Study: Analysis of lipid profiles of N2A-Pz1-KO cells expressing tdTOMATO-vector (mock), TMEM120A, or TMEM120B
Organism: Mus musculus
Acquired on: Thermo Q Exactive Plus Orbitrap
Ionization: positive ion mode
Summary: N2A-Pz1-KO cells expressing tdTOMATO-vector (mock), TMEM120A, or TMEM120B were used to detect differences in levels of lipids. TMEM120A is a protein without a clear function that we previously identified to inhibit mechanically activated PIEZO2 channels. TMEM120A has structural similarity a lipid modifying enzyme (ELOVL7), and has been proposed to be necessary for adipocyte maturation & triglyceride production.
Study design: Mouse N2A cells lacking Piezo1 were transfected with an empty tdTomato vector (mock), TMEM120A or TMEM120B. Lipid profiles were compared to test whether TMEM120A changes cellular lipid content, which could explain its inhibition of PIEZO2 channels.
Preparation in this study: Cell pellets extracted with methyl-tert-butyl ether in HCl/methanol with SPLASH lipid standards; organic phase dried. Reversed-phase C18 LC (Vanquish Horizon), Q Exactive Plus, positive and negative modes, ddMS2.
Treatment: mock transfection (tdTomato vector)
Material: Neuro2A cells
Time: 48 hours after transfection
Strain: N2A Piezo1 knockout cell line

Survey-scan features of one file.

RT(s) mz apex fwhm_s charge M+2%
475 330.1693 9.0e4 26 - -
475 366.2845 8.0e4 42 - -
475 308.0967 9.3e4 23 - -
476 415.1854 1.5e5 12 - -
476 332.1190 1.0e5 11 - -
476 459.3547 9.1e4 12 - -
477 437.3728 1.9e5 12 1 -
477 428.1979 5.7e5 12 1 -
477 344.1039 1.2e5 12 1 -
477 450.9142 1.2e5 21 - -
477 370.2579 7.6e4 20 - -
478 360.3271 1.1e5 24 - -
478 372.1351 9.5e4 10 - -
478 307.0934 4.4e5 25 - -
478 302.1381 4.3e5 28 - -
478 349.0592 1.3e5 13 - -
479 414.1820 5.7e5 11 - -
479 429.8938 1.6e5 22 - -
479 414.3206 8.4e4 16 - -
479 455.8695 1.2e5 21 - -
479 318.2395 1.0e5 21 - -
480 303.1413 1.1e5 21 - -
481 363.2132 9.0e4 11 - -
481 500.2609 1.5e5 15 1 -
481 470.8404 8.9e4 22 - -
481 446.9201 7.4e4 21 - -
482 344.3150 1.2e5 11 - -
482 542.3079 7.7e4 24 - -
482 453.9049 1.2e5 19 - -
482 435.8847 1.0e5 20 - -
483 331.1872 1.7e5 13 - -
483 374.3255 1.4e5 11 1 -
484 451.9079 5.2e5 22 - -
484 475.9452 3.3e5 22 - -
484 436.8785 2.5e5 23 - -
484 458.8603 1.4e5 19 - -
484 479.9393 1.1e5 22 - -
484 338.2892 1.1e5 20 - -
484 468.8432 9.6e4 19 - -
484 450.2546 9.0e4 19 - -
484 477.9422 2.6e5 22 - -
485 466.2919 1.2e5 18 - -
485 436.2390 1.0e5 18 - -
486 441.3330 2.1e5 11 - -
486 473.9481 1.7e5 24 - -
486 328.2146 1.1e5 8 - -
486 451.8755 9.4e4 19 - -
486 385.1896 8.5e4 13 - -
486 456.8632 5.0e5 23 - -
487 333.3336 5.1e5 11 1 -
487 490.9197 7.4e4 22 - -
488 374.2528 9.0e4 20 - -
488 401.2063 8.1e4 19 - -
488 474.3087 7.6e4 14 - -
488 374.1952 1.9e5 20 1 -
488 402.2164 8.4e4 11 - -
489 372.2406 1.2e5 10 - -
490 707.2811 2.1e5 15 1 14
490 381.1090 1.3e5 20 - -
490 328.2147 8.3e4 5 - -
490 373.3133 1.2e5 10 - -
490 548.3453 7.9e4 11 1 -
491 424.3623 7.8e4 12 1 -
491 416.2666 1.9e5 11 - -
491 468.3886 8.4e4 10 1 -
492 372.3099 5.1e5 12 - -
492 460.2928 2.4e5 11 1 -
492 504.3190 1.6e5 12 1 -
492 310.2343 2.9e5 11 1 -
492 553.2762 1.1e5 13 - -
492 518.2480 8.3e4 21 1 -
493 491.3730 8.0e4 11 - -
494 330.2089 2.6e5 13 1 -
494 350.1720 2.1e5 11 1 -
494 380.3360 1.2e5 15 - -
494 501.4073 9.7e4 12 1 -
494 497.2693 2.3e5 17 - -
495 335.1644 1.3e5 15 - -
495 436.3986 1.1e5 17 - -
495 357.1462 1.5e5 14 1 -
496 336.3100 2.2e5 18 - -
496 340.2510 1.1e5 11 - -
496 440.2667 9.4e4 12 - -
496 357.2603 1.8e5 20 - -
496 422.3830 1.6e5 15 1 -
497 335.2783 3.9e5 19 1 -
498 301.1766 3.7e5 14 1 -
498 528.4095 8.5e4 8 1 -
498 365.2077 7.4e4 15 1 -
498 317.2077 1.2e5 16 - -
499 353.3082 2.2e5 19 - -
499 361.2721 5.4e5 10 - -
499 483.2707 1.1e5 13 1 -
499 364.3410 9.8e4 13 - -
500 378.3566 5.4e5 15 1 -
500 392.3723 2.3e5 16 1 -
501 318.2995 1.5e5 22 1 -
501 400.3411 9.3e4 4 - -
501 359.3706 1.1e5 10 - -
501 664.4614 1.0e5 12 - -
